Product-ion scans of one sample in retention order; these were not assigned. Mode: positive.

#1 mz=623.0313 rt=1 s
pk 289.9319 6
pk 290.9163 4
pk 331.9443 10
pk 351.9528 8
pk 353.9466 4
pk 393.9636 21
pk 395.9606 4
pk 413.9708 11
pk 415.9674 11
pk 455.9827 19
pk 457.9785 6
pk 475.9898 19
pk 477.9857 34
pk 478.9866 4
pk 540.0042 87
pk 541.0066 8
pk 558.0152 29
pk 623.0317 100

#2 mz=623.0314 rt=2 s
pk 269.9243 4
pk 287.9345 4
pk 289.9322 8
pk 290.9172 4
pk 291.9272 4
pk 329.9480 4
pk 331.9448 13
pk 333.9397 5
pk 351.9520 9
pk 353.9477 4
pk 373.9580 5
pk 393.9636 22
pk 395.9578 4
pk 413.9710 15
pk 415.9669 14
pk 455.9824 19
pk 457.9791 7
pk 475.9908 23
pk 477.9854 38
pk 478.9851 4
pk 540.0043 97
pk 541.0068 10
pk 558.0148 30
pk 623.0321 100

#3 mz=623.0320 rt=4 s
pk 125.9654 4
pk 269.9240 4
pk 287.9365 4
pk 289.9315 7
pk 291.9286 4
pk 311.9384 4
pk 331.9449 11
pk 351.9520 8
pk 353.9482 5
pk 373.9570 4
pk 393.9638 21
pk 395.9588 4
pk 413.9705 13
pk 415.9661 12
pk 455.9832 19
pk 457.9782 6
pk 475.9893 19
pk 477.9859 34
pk 478.9817 4
pk 540.0041 91
pk 541.0067 10
pk 558.0159 30
pk 623.0317 100

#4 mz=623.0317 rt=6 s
pk 125.9657 5
pk 269.9245 4
pk 287.9359 4
pk 289.9320 8
pk 290.9144 4
pk 291.9278 4
pk 311.9362 4
pk 331.9442 13
pk 333.9417 4
pk 349.9549 4
pk 351.9508 8
pk 353.9468 4
pk 373.9573 4
pk 393.9645 21
pk 395.9585 4
pk 413.9721 14
pk 415.9671 13
pk 455.9829 20
pk 457.9790 6
pk 475.9896 23
pk 477.9856 37
pk 540.0042 92
pk 541.0087 10
pk 558.0156 30
pk 623.0314 100

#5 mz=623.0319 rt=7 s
pk 269.9236 4
pk 287.9361 4
pk 289.9309 7
pk 290.9158 4
pk 291.9274 4
pk 329.9491 4
pk 331.9446 11
pk 351.9523 8
pk 353.9465 5
pk 373.9547 4
pk 393.9648 22
pk 395.9601 4
pk 413.9713 13
pk 415.9670 12
pk 455.9838 21
pk 457.9796 6
pk 475.9902 21
pk 477.9858 36
pk 540.0042 87
pk 541.0070 10
pk 558.0156 27
pk 623.0320 100

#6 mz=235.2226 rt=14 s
pk 86.0654 49
pk 87.0667 2
pk 100.0829 5
pk 101.0907 16
pk 102.0989 28
pk 108.0501 1
pk 118.0959 100
pk 119.0995 5
pk 150.0541 8
pk 186.0918 1

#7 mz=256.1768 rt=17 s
pk 79.0217 7
pk 81.0378 56
pk 82.0411 4
pk 83.0535 17
pk 98.0668 73
pk 99.0707 4
pk 105.0407 1
pk 112.0845 28
pk 113.0870 2
pk 156.0797 1
pk 157.0645 2
pk 174.0925 3
pk 180.1547 100
pk 181.1581 12
pk 200.1091 2
pk 226.0936 2
pk 256.1768 74

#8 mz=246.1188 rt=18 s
pk 70.0312 7
pk 84.9968 9
pk 88.0445 2
pk 98.0304 5
pk 102.0630 8
pk 103.0248 2
pk 105.0410 1
pk 106.0374 1
pk 120.0541 8
pk 121.0592 1
pk 130.0401 10
pk 131.0444 1
pk 146.0484 1
pk 148.0527 6
pk 153.0448 2
pk 154.0532 10
pk 156.0783 2
pk 162.0908 1
pk 172.0762 13
pk 173.0770 1
pk 176.0876 1
pk 186.0931 100
pk 187.0968 9
pk 214.0897 16
pk 215.0922 1

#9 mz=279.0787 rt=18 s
pk 65.0040 2
pk 80.0180 2
pk 81.0121 1
pk 92.0191 25
pk 93.0255 2
pk 95.0301 6
pk 105.0422 1
pk 107.0319 2
pk 108.0162 66
pk 109.0192 4
pk 110.0322 4
pk 122.0451 9
pk 123.0524 4
pk 124.0609 100
pk 125.0451 3
pk 125.0645 7
pk 152.0837 2
pk 155.9890 46
pk 156.9913 3
pk 186.0136 31
pk 187.0157 2
pk 204.0260 59
pk 205.0286 4
pk 206.0229 3
pk 209.1095 1
pk 213.0962 22
pk 214.0998 3
pk 279.0782 14

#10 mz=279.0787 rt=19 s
pk 65.0037 4
pk 80.0169 2
pk 81.0139 1
pk 92.0190 34
pk 93.0249 3
pk 95.0301 7
pk 107.0319 3
pk 108.0163 63
pk 109.0190 4
pk 110.0319 4
pk 122.0445 10
pk 123.0531 5
pk 124.0608 100
pk 125.0457 4
pk 125.0640 7
pk 152.0847 2
pk 155.9892 42
pk 156.9917 3
pk 157.9853 2
pk 186.0135 28
pk 187.0151 1
pk 196.0680 2
pk 204.0257 54
pk 205.0283 3
pk 206.0230 2
pk 213.0962 22
pk 214.1002 3
pk 279.0790 9

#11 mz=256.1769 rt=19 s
pk 71.0148 3
pk 79.0222 9
pk 81.0375 59
pk 82.0413 4
pk 83.0535 19
pk 91.0251 3
pk 95.0555 3
pk 98.0667 74
pk 99.0701 5
pk 102.0616 5
pk 107.0582 3
pk 108.0502 3
pk 109.0369 3
pk 112.0843 34
pk 143.0612 3
pk 156.0755 3
pk 159.0959 3
pk 161.0735 3
pk 179.0880 5
pk 180.1542 100
pk 181.1574 9
pk 198.0930 3
pk 200.1107 11
pk 213.0876 3
pk 228.1071 3
pk 229.1176 3
pk 241.0792 4
pk 256.1760 74

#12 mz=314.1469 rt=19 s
pk 99.0156 2
pk 102.0629 2
pk 156.0795 1
pk 169.0881 2
pk 170.0961 1
pk 185.0848 1
pk 200.1099 100
pk 201.1134 10
pk 211.1255 2
pk 232.1386 14
pk 233.1411 2

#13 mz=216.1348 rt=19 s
pk 79.0211 7
pk 81.0375 55
pk 83.0547 19
pk 91.0239 8
pk 95.0581 9
pk 98.0664 26
pk 105.0418 13
pk 107.0548 8
pk 116.9615 8
pk 121.0010 8
pk 129.0431 10
pk 130.0389 23
pk 133.0742 8
pk 134.0484 100
pk 136.0444 12
pk 141.0457 7
pk 143.0629 7
pk 156.0768 6
pk 158.0797 6
pk 160.0780 13
pk 161.0777 6
pk 168.0339 8
pk 171.0195 6
pk 173.0740 7
pk 179.0892 7
pk 180.1556 30
pk 214.1415 7
pk 216.1340 89

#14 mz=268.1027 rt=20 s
pk 79.0213 12
pk 83.0177 12
pk 91.0231 15
pk 93.0406 12
pk 95.0195 12
pk 97.0367 13
pk 100.0860 11
pk 105.0409 48
pk 107.0578 22
pk 112.0851 17
pk 119.0592 23
pk 121.0389 14
pk 123.0167 17
pk 123.0536 19
pk 129.0453 14
pk 131.0615 17
pk 133.0795 12
pk 137.1098 12
pk 147.0587 12
pk 157.0791 17
pk 165.0721 12
pk 186.0935 100
pk 187.0952 14
pk 195.0743 40
pk 196.0791 11
pk 209.1005 12
pk 247.0703 11
pk 266.1256 11

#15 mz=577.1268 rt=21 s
pk 193.0658 1
pk 214.0355 1
pk 233.0993 1
pk 236.0190 1
pk 278.0333 6
pk 279.0340 1
pk 334.0618 1
pk 363.0357 1
pk 376.0763 8
pk 377.0812 2
pk 378.0902 1
pk 406.1246 2
pk 407.0298 3
pk 408.0330 2
pk 446.1234 1
pk 448.1361 44
pk 449.1395 11
pk 450.1347 4
pk 461.0762 2
pk 463.0837 1
pk 505.0689 3
pk 506.0725 1
pk 507.0771 1
pk 533.1365 5
pk 534.1417 1
pk 575.1104 2
pk 575.2956 1
pk 577.1274 100

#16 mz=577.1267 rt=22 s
pk 189.0719 1
pk 193.0655 2
pk 214.0352 1
pk 236.0183 1
pk 278.0331 9
pk 280.0356 1
pk 321.1571 1
pk 333.1533 1
pk 363.0390 1
pk 376.0743 10
pk 377.0761 2
pk 378.0900 4
pk 379.0930 1
pk 406.1224 2
pk 407.0288 4
pk 408.0315 1
pk 448.1354 61
pk 449.1383 15
pk 450.1357 5
pk 451.1373 1
pk 461.0784 2
pk 505.0701 4
pk 506.0709 1
pk 507.0851 2
pk 533.1356 5
pk 534.1401 2
pk 575.1098 1
pk 577.1271 100

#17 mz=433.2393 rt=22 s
pk 72.0466 12
pk 106.0374 12
pk 111.0528 7
pk 132.0192 10
pk 136.0509 100
pk 137.0543 13
pk 143.0952 20
pk 150.0323 57
pk 171.0923 24
pk 171.1290 20
pk 180.1547 7
pk 199.1255 13
pk 207.0948 47
pk 233.1013 10
pk 235.0911 40
pk 235.1298 36
pk 236.1313 8
pk 242.1605 10
pk 251.1117 7
pk 261.1382 8
pk 263.1270 18
pk 315.1443 15
pk 334.1713 8
pk 335.1733 11
pk 399.2111 9
pk 413.2249 8
pk 431.2336 21
pk 433.2453 21

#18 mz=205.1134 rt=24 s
pk 79.0188 4
pk 84.9280 3
pk 91.0230 7
pk 95.0298 3
pk 102.8625 3
pk 105.0415 11
pk 106.0368 8
pk 107.0225 5
pk 116.0226 4
pk 117.0461 4
pk 119.0588 4
pk 119.8929 7
pk 120.0538 12
pk 121.0623 100
pk 121.8912 5
pk 122.0694 8
pk 129.0435 4
pk 131.0619 6
pk 133.0397 3
pk 134.0720 19
pk 135.0776 5
pk 144.0216 6
pk 145.0758 3
pk 147.0584 5
pk 157.0777 4
pk 160.0289 3
pk 161.9063 3
pk 174.0505 5

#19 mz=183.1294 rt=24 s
pk 72.0473 100
pk 88.9021 3
pk 91.0232 8
pk 97.9390 16
pk 98.8685 8
pk 100.8656 12
pk 113.9365 9
pk 131.9467 5
pk 140.9321 4
pk 155.0629 6
pk 163.0949 4
pk 168.0720 5

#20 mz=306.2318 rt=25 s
pk 91.0236 13
pk 103.0252 2
pk 105.0408 11
pk 112.0838 8
pk 117.0412 3
pk 119.0464 3
pk 131.0599 2
pk 132.0560 2
pk 133.0398 3
pk 134.0705 5
pk 144.0571 5
pk 145.0654 3
pk 146.0735 2
pk 150.0688 11
pk 157.0763 2
pk 158.1317 36
pk 159.0955 2
pk 159.1354 3
pk 162.0695 15
pk 163.0765 4
pk 180.1544 2
pk 190.1036 10
pk 198.1665 100
pk 199.1696 10
pk 244.0929 2
pk 245.1162 2
pk 288.2192 12
pk 306.2320 77

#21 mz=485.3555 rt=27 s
pk 81.0372 2
pk 86.0649 27
pk 97.0372 2
pk 97.0708 3
pk 100.0457 4
pk 105.0409 2
pk 114.0641 4
pk 121.0753 3
pk 122.0785 2
pk 123.0538 2
pk 128.0817 2
pk 132.0770 81
pk 133.0805 7
pk 139.0880 11
pk 146.0916 2
pk 149.0723 3
pk 170.1329 100
pk 171.1360 12
pk 231.0831 2
pk 270.1943 9
pk 283.2240 3
pk 298.1891 27
pk 299.1950 7
pk 300.1691 2
pk 301.2391 4
pk 316.1981 5
pk 483.2203 2
pk 483.2675 2

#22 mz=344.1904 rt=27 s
pk 79.0214 3
pk 81.0379 27
pk 83.0543 6
pk 93.0393 3
pk 98.0675 46
pk 99.0708 3
pk 112.0842 35
pk 133.0780 2
pk 143.0591 2
pk 151.0543 2
pk 151.0901 2
pk 152.0840 5
pk 160.0742 4
pk 161.0746 4
pk 165.0675 3
pk 175.0920 3
pk 180.1550 100
pk 181.1570 10
pk 182.1706 8
pk 195.1207 2
pk 198.1671 17
pk 199.1702 3
pk 227.0471 5
pk 242.1607 81
pk 243.1635 8
pk 244.1693 2
pk 342.2002 2
pk 344.1898 60

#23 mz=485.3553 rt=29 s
pk 81.0380 1
pk 86.0650 24
pk 87.0673 2
pk 95.0552 2
pk 97.0714 2
pk 100.0472 3
pk 105.0405 1
pk 107.0563 1
pk 114.0634 4
pk 121.0744 3
pk 131.0595 1
pk 132.0770 63
pk 133.0790 4
pk 139.0871 8
pk 146.0923 1
pk 149.0736 1
pk 168.1166 1
pk 170.1328 100
pk 171.1363 12
pk 270.1930 12
pk 271.1964 2
pk 283.2262 3
pk 296.1737 1
pk 298.1893 24
pk 299.1933 4
pk 301.2377 2
pk 314.1847 1
pk 316.1987 5

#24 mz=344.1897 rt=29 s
pk 81.0380 10
pk 83.0545 11
pk 95.0203 8
pk 98.0674 51
pk 100.0830 9
pk 105.0429 5
pk 107.0577 3
pk 112.0844 67
pk 119.0589 4
pk 121.0749 4
pk 148.0963 3
pk 152.0839 8
pk 159.0571 4
pk 160.0721 4
pk 165.0690 5
pk 180.1545 100
pk 181.1605 7
pk 182.1711 23
pk 198.1662 21
pk 199.0980 3
pk 227.0477 3
pk 232.0742 3
pk 242.1604 55
pk 243.1690 9
pk 244.1758 9
pk 277.1763 6
pk 313.1343 9
pk 344.1894 62

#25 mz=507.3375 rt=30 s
pk 95.0575 1
pk 109.0726 2
pk 119.0603 2
pk 154.0623 2
pk 170.1338 1
pk 192.1156 4
pk 199.0760 7
pk 200.0803 1
pk 214.0348 1
pk 223.0738 3
pk 225.0934 100
pk 226.0982 15
pk 227.0969 3
pk 238.1241 2
pk 259.0722 1
pk 261.1347 1
pk 312.1655 4
pk 317.1609 1
pk 335.1704 1
pk 336.1665 2
pk 338.1844 51
pk 339.1880 9
pk 340.1879 1
pk 463.3091 4
pk 464.3144 1
pk 505.2762 2
pk 505.3228 4
pk 507.3371 90

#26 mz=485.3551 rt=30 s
pk 86.0653 28
pk 87.0673 1
pk 93.0399 2
pk 97.0351 2
pk 97.0708 2
pk 100.0470 3
pk 105.0407 2
pk 109.0737 1
pk 111.0894 1
pk 114.0640 5
pk 121.0745 5
pk 128.0828 2
pk 132.0769 79
pk 133.0802 6
pk 139.0876 11
pk 146.0934 2
pk 149.0722 1
pk 170.1330 100
pk 171.1364 13
pk 268.1773 1
pk 270.1925 11
pk 271.1969 2
pk 283.2266 3
pk 298.1904 28
pk 299.1925 4
pk 301.2360 3
pk 316.2000 5
pk 317.2042 1

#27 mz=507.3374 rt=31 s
pk 148.0877 1
pk 154.0602 1
pk 170.1322 1
pk 192.1175 2
pk 195.0802 1
pk 199.0767 2
pk 223.0782 3
pk 225.0938 100
pk 226.0966 10
pk 320.1771 1
pk 338.1844 38
pk 339.1870 8
pk 463.3129 1
pk 504.3036 1
pk 505.3189 4
pk 507.3363 73

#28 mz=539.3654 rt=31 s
pk 113.0320 1
pk 144.0777 1
pk 154.0607 1
pk 192.1177 1
pk 225.0938 30
pk 226.0969 3
pk 239.1107 5
pk 240.1123 1
pk 255.1053 1
pk 257.1223 59
pk 258.1257 9
pk 259.1264 1
pk 338.1846 31
pk 339.1880 6
pk 340.1913 1
pk 352.2013 2
pk 370.2122 19
pk 371.2153 4
pk 372.2200 1
pk 412.2645 1
pk 507.3374 26
pk 508.3412 8
pk 509.3446 1
pk 521.3512 1
pk 537.3470 2
pk 539.3645 100

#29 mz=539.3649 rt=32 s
pk 144.0784 1
pk 154.0620 2
pk 192.1174 2
pk 225.0936 38
pk 226.0967 5
pk 239.1101 6
pk 240.1146 1
pk 257.1220 69
pk 258.1259 8
pk 259.1270 1
pk 338.1843 34
pk 339.1877 7
pk 352.2010 2
pk 370.2123 21
pk 371.2155 5
pk 463.3115 1
pk 507.3375 29
pk 508.3406 10
pk 509.3439 2
pk 521.3539 1
pk 537.3492 1
pk 539.3646 100

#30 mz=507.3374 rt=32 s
pk 154.0610 2
pk 192.1170 2
pk 223.0793 2
pk 225.0936 100
pk 226.0968 11
pk 227.0988 2
pk 338.1848 44
pk 339.1880 9
pk 435.2781 1
pk 505.3216 2
pk 507.3377 78

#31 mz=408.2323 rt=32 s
pk 86.0640 12
pk 95.0550 5
pk 100.0829 100
pk 101.0859 9
pk 105.0421 5
pk 107.0577 7
pk 119.0603 5
pk 121.0384 10
pk 125.0690 3
pk 126.0050 5
pk 135.0565 3
pk 147.0928 3
pk 152.9766 7
pk 154.9714 6
pk 163.0520 3
pk 176.0481 3
pk 180.1544 3
pk 212.1028 5
pk 224.0876 3
pk 242.1567 5
pk 251.1049 7
pk 269.1145 12
pk 270.1183 3
pk 297.1151 6
pk 317.1498 3
pk 406.2083 3
pk 406.2910 4
pk 408.2354 12

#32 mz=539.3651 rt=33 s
pk 86.0650 1
pk 154.0612 2
pk 192.1174 2
pk 225.0938 45
pk 226.0972 5
pk 239.1106 8
pk 240.1144 1
pk 257.1223 74
pk 258.1260 10
pk 259.1262 1
pk 338.1850 41
pk 339.1874 7
pk 340.1904 1
pk 352.2016 2
pk 370.2127 21
pk 371.2159 5
pk 507.3378 31
pk 508.3411 9
pk 509.3453 2
pk 521.3555 1
pk 539.3647 100

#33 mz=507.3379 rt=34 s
pk 120.0547 2
pk 136.0505 5
pk 154.0619 2
pk 171.1285 2
pk 192.1166 3
pk 199.1264 1
pk 219.1318 3
pk 223.0778 1
pk 225.0936 100
pk 226.0969 12
pk 235.1279 2
pk 247.1300 2
pk 283.1320 3
pk 311.1296 2
pk 338.1847 44
pk 339.1878 9
pk 340.1909 2
pk 505.3260 1
pk 507.3371 79

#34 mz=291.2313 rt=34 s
pk 83.0534 1
pk 84.0493 7
pk 95.0567 1
pk 100.0834 1
pk 105.0409 2
pk 107.0564 1
pk 111.0510 1
pk 117.0433 1
pk 119.0595 1
pk 121.0722 1
pk 123.0531 1
pk 127.0610 11
pk 128.0642 1
pk 131.0600 1
pk 133.0762 1
pk 135.0549 1
pk 143.0944 7
pk 145.0789 1
pk 163.0880 1
pk 166.1377 5
pk 209.1473 34
pk 210.1507 3
pk 225.1804 3
pk 231.0673 1
pk 272.2221 2
pk 291.2313 100

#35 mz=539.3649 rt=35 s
pk 154.0614 2
pk 192.1166 2
pk 225.0937 50
pk 226.0970 6
pk 239.1108 10
pk 240.1146 1
pk 257.1221 75
pk 258.1253 11
pk 259.1275 1
pk 338.1848 43
pk 339.1875 9
pk 340.1896 1
pk 352.2009 3
pk 353.2040 1
pk 370.2123 20
pk 371.2154 4
pk 507.3374 33
pk 508.3415 10
pk 509.3442 2
pk 521.3527 1
pk 539.3645 100

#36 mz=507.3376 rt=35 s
pk 120.0540 3
pk 136.0515 6
pk 154.0618 1
pk 171.1286 2
pk 192.1172 2
pk 197.0604 1
pk 219.1323 4
pk 223.0775 1
pk 225.0935 100
pk 226.0975 13
pk 227.0983 1
pk 235.1288 1
pk 247.1295 2
pk 263.1260 1
pk 283.1331 5
pk 311.1283 1
pk 338.1847 44
pk 339.1883 8
pk 505.3206 2
pk 507.3377 82

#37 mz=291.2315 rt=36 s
pk 79.0216 1
pk 83.0531 1
pk 84.0495 7
pk 85.0527 1
pk 91.0239 1
pk 93.0403 1
pk 95.0559 1
pk 105.0410 23
pk 106.0438 3
pk 107.0573 1
pk 119.0595 1
pk 122.0704 3
pk 123.0543 1
pk 125.0311 1
pk 127.0608 7
pk 133.0787 1
pk 143.0942 8
pk 145.0772 1
pk 166.1376 3
pk 209.1478 32
pk 210.1505 3
pk 211.1534 1
pk 218.1374 5
pk 219.1392 2
pk 225.1801 4
pk 246.1354 1
pk 272.2273 1
pk 291.2316 100

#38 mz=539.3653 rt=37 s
pk 154.0611 2
pk 170.1329 2
pk 182.1360 2
pk 192.1165 3
pk 223.0788 3
pk 225.0937 56
pk 226.0974 7
pk 239.1100 11
pk 240.1144 2
pk 255.1068 10
pk 256.1098 2
pk 257.1223 88
pk 258.1253 11
pk 259.1284 1
pk 336.1691 5
pk 338.1847 48
pk 339.1896 10
pk 352.2018 3
pk 368.1951 3
pk 370.2119 19
pk 371.2162 5
pk 451.3529 2
pk 505.3242 2
pk 507.3370 34
pk 508.3423 11
pk 509.3437 2
pk 537.3483 10
pk 539.3654 100

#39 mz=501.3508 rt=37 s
pk 86.0652 22
pk 87.0676 1
pk 97.0370 1
pk 97.0711 2
pk 100.0468 3
pk 109.0746 1
pk 114.0647 4
pk 121.0739 1
pk 128.0811 2
pk 132.0767 68
pk 133.0797 4
pk 139.0875 7
pk 140.0913 1
pk 146.0943 2
pk 170.1330 100
pk 171.1366 12
pk 221.0611 1
pk 240.1794 3
pk 268.1762 12
pk 269.1803 2
pk 283.2254 4
pk 286.1893 7
pk 287.1884 1
pk 296.1730 1
pk 301.2355 2
pk 314.1856 21
pk 315.1875 5
pk 332.1967 5

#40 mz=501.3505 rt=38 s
pk 86.0651 30
pk 87.0685 2
pk 95.0554 1
pk 97.0714 3
pk 100.0462 3
pk 109.0733 2
pk 111.0893 1
pk 114.0635 4
pk 121.0745 3
pk 128.0821 2
pk 132.0769 78
pk 133.0802 6
pk 139.0875 9
pk 140.0909 1
pk 146.0940 2
pk 170.1330 100
pk 171.1367 12
pk 240.1804 4
pk 268.1774 13
pk 269.1807 2
pk 283.2256 4
pk 286.1888 9
pk 287.1913 1
pk 301.2366 3
pk 314.1854 16
pk 315.1883 3
pk 332.1966 4

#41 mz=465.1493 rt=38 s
pk 86.0651 3
pk 107.0574 16
pk 115.0039 2
pk 119.0462 3
pk 127.9911 4
pk 131.0242 2
pk 134.0716 100
pk 135.0748 10
pk 140.0831 3
pk 141.9720 3
pk 143.0390 3
pk 158.0954 3
pk 174.0013 29
pk 175.0047 2
pk 176.1083 2
pk 178.0126 2
pk 196.0242 39
pk 197.0272 4
pk 214.0360 47
pk 215.0396 5
pk 216.0328 2
pk 283.1670 3
pk 301.1794 6
pk 319.1910 13
pk 320.1947 3
pk 337.2034 5
pk 362.0739 5
pk 369.0486 3

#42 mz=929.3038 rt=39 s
pk 134.0716 86
pk 135.0750 8
pk 162.0691 5
pk 174.0018 7
pk 196.0240 22
pk 214.0364 11
pk 270.1360 4
pk 275.1980 5
pk 288.1479 8
pk 301.1794 35
pk 302.1837 6
pk 319.1915 100
pk 320.1945 20
pk 362.0745 6
pk 398.0530 4
pk 477.3268 13
pk 478.3309 4
pk 507.3376 2
pk 575.1270 7
pk 577.1244 3
pk 611.1049 16
pk 612.1082 4
pk 613.1030 12
pk 614.1053 3
pk 893.3256 8
pk 894.3276 4
pk 895.3254 4
pk 929.3036 30

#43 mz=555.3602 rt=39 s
pk 154.0621 2
pk 192.1176 2
pk 195.0806 56
pk 196.0845 7
pk 208.1143 1
pk 213.0932 2
pk 292.1761 4
pk 293.1788 1
pk 308.1725 46
pk 309.1758 9
pk 433.2969 1
pk 477.3261 100
pk 478.3293 31
pk 479.3318 5
pk 495.3364 1
pk 553.3821 1
pk 555.3582 4

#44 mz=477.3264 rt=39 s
pk 86.0654 2
pk 100.0820 1
pk 107.0577 2
pk 132.0777 2
pk 134.0710 9
pk 148.0886 11
pk 149.0917 2
pk 154.0605 2
pk 170.1331 2
pk 171.9851 2
pk 174.0010 2
pk 192.1167 1
pk 195.0806 100
pk 196.0240 5
pk 196.0838 12
pk 214.0367 6
pk 266.1634 2
pk 290.1601 1
pk 308.1722 52
pk 309.1765 8
pk 424.0934 4
pk 466.1012 1
pk 468.1052 1
pk 475.2752 1
pk 477.3265 67

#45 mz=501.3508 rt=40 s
pk 86.0650 32
pk 87.0679 2
pk 97.0710 2
pk 100.0471 3
pk 109.0723 2
pk 114.0643 4
pk 121.0746 3
pk 128.0809 2
pk 132.0770 76
pk 133.0800 6
pk 139.0877 10
pk 140.0912 1
pk 146.0943 3
pk 170.1331 100
pk 171.1366 12
pk 221.0620 6
pk 225.0944 1
pk 240.1807 5
pk 268.1778 13
pk 269.1810 2
pk 283.2263 3
pk 286.1895 8
pk 287.1941 1
pk 301.2370 2
pk 314.1857 17
pk 315.1894 3
pk 332.1976 5
pk 334.1540 2

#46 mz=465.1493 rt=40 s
pk 86.0652 4
pk 100.0829 11
pk 107.0571 18
pk 119.0458 3
pk 127.9911 5
pk 134.0716 100
pk 135.0752 9
pk 140.0830 4
pk 143.0386 5
pk 145.0353 3
pk 158.0954 4
pk 171.0364 3
pk 171.9865 4
pk 174.0012 32
pk 178.0116 3
pk 196.0243 46
pk 197.0281 5
pk 198.1302 5
pk 214.0362 54
pk 215.0397 7
pk 301.1804 5
pk 319.1916 13
pk 336.2445 5
pk 337.2015 5
pk 362.0748 4
pk 367.0329 4
pk 369.0467 3
pk 449.3326 5

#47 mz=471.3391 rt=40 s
pk 86.0652 29
pk 97.0712 3
pk 100.0829 29
pk 107.0572 13
pk 125.0703 4
pk 127.9911 3
pk 132.0769 48
pk 133.0643 4
pk 133.0796 4
pk 139.0877 8
pk 148.0889 100
pk 149.0920 9
pk 170.1331 84
pk 171.1368 11
pk 171.9855 6
pk 174.0016 14
pk 178.0123 4
pk 196.0242 38
pk 197.0277 5
pk 214.0364 40
pk 215.0390 5
pk 256.1768 15
pk 257.1813 3
pk 284.1736 34
pk 285.1776 6
pk 301.2379 3
pk 302.1855 5
pk 367.0354 3

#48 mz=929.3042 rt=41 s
pk 100.0830 19
pk 134.0717 85
pk 135.0750 7
pk 162.0693 5
pk 174.0015 5
pk 196.0245 21
pk 214.0360 11
pk 270.1374 4
pk 275.1987 4
pk 288.1485 7
pk 301.1804 29
pk 302.1840 6
pk 319.1917 100
pk 320.1960 16
pk 362.0737 6
pk 398.0525 3
pk 477.3265 8
pk 507.3405 4
pk 575.1271 6
pk 611.1053 15
pk 612.1089 5
pk 613.1021 11
pk 614.1043 3
pk 893.3264 9
pk 894.3269 4
pk 895.3226 4
pk 899.3369 13
pk 929.3047 28

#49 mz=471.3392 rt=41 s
pk 86.0651 26
pk 97.0717 3
pk 100.0828 31
pk 101.0860 3
pk 107.0572 14
pk 114.0642 3
pk 127.9908 3
pk 132.0768 39
pk 133.0639 5
pk 133.0786 3
pk 139.0874 5
pk 140.0833 3
pk 148.0889 100
pk 149.0923 10
pk 170.1330 59
pk 171.1364 6
pk 171.9857 7
pk 174.0012 12
pk 178.0113 3
pk 196.0243 35
pk 197.0271 4
pk 214.0363 39
pk 215.0393 5
pk 256.1765 8
pk 284.1734 21
pk 285.1768 4
pk 302.1850 3
pk 367.0329 3

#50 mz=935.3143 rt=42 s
pk 85.0570 2
pk 100.0829 100
pk 101.0863 7
pk 134.0717 10
pk 196.0239 3
pk 214.0366 4
pk 267.1943 2
pk 301.1805 3
pk 319.1913 8
pk 320.1947 4
pk 327.2178 2
pk 367.0331 2
pk 507.3380 2
pk 555.1014 2
pk 591.0809 2
pk 593.0764 2
pk 613.1037 2
pk 827.2769 2
pk 839.3120 2
pk 899.3377 40
pk 900.3419 20
pk 901.3366 18
pk 902.3376 7
pk 903.3372 2
pk 931.3031 2
pk 932.3052 3
pk 933.3029 2
pk 935.3134 44

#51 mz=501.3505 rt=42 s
pk 86.0649 25
pk 97.0699 3
pk 100.0464 3
pk 100.0825 6
pk 114.0635 5
pk 121.0755 4
pk 128.0816 2
pk 132.0770 74
pk 133.0800 6
pk 139.0875 10
pk 146.0941 10
pk 148.0913 2
pk 170.1332 100
pk 171.1358 10
pk 221.0626 20
pk 223.0778 3
pk 225.0926 4
pk 240.1798 3
pk 268.1783 9
pk 283.2255 5
pk 284.2101 3
pk 286.1877 7
pk 301.2388 3
pk 312.2068 2
pk 314.1848 15
pk 315.1860 2
pk 332.2017 4
pk 334.1526 4

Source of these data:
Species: Moorena bouillonii
MS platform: impact HD
Sample: latitude and longitude as deposited: 16.85 N, 112.35 E; material: cyanobacterial biomass; setting: Paracel Islands; shrimp association: shrimp; extract: dichloromethane-methanol (2:1)
Dataset: Moorena bouillonii extracts
